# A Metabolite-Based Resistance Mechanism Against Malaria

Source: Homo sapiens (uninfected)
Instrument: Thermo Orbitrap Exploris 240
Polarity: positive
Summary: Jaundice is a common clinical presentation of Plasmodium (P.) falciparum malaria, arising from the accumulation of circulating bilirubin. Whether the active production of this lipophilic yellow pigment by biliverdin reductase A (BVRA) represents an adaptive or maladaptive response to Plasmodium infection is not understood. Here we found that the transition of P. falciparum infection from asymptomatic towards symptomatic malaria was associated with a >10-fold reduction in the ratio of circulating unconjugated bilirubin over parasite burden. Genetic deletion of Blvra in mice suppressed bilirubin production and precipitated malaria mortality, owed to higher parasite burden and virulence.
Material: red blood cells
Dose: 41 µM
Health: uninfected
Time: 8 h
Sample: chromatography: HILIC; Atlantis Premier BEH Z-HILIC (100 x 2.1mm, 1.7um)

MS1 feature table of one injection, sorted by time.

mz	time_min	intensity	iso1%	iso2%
837.9431	16.77	3.8e5	-	-
801.9971	16.77	3.5e5	-	-
760.5485	16.77	3.4e5	-	-
805.7401	16.77	3.2e5	-	-
839.9415	16.77	2.7e5	-	-
723.5243	16.77	2.6e5	-	-
885.8541	16.77	2.6e5	-	-
851.6608	16.77	2.5e5	-	-
795.1022	16.77	2.0e5	-	-
838.7760	16.79	4.3e5	51	-
894.4674	16.79	4.2e5	-	-
888.3506	16.79	3.3e5	-	-
801.5238	16.79	3.1e5	-	-
800.6832	16.79	3.0e5	69	-
760.3988	16.79	2.7e5	-	-
846.3276	16.79	2.6e5	-	-
805.4741	16.79	2.3e5	-	-
798.9469	16.79	2.3e5	-	-
802.6284	16.79	2.1e5	-	-
758.1999	16.80	3.7e5	86	-
838.4991	16.80	3.7e5	107	-
839.3865	16.80	2.8e5	-	-
887.4073	16.80	2.8e5	-	-
891.3538	16.80	2.8e5	-	-
722.2860	16.80	2.5e5	-	-
847.1078	16.80	2.4e5	-	-
845.8851	16.80	2.2e5	142	-
803.2601	16.80	1.9e5	-	-
838.6654	16.82	3.4e5	114	-
839.6643	16.82	2.7e5	-	-
847.9392	16.82	2.7e5	-	-
891.4683	16.82	2.7e5	-	-
839.2217	16.82	2.5e5	-	-
755.4984	16.82	2.3e5	-	-
779.8820	16.82	1.6e5	-	-
887.9381	16.83	2.6e5	-	-
794.9993	16.83	2.4e5	-	-
850.0534	16.83	2.3e5	-	-
798.7367	16.83	2.1e5	-	-
796.7377	16.85	5.5e5	-	-
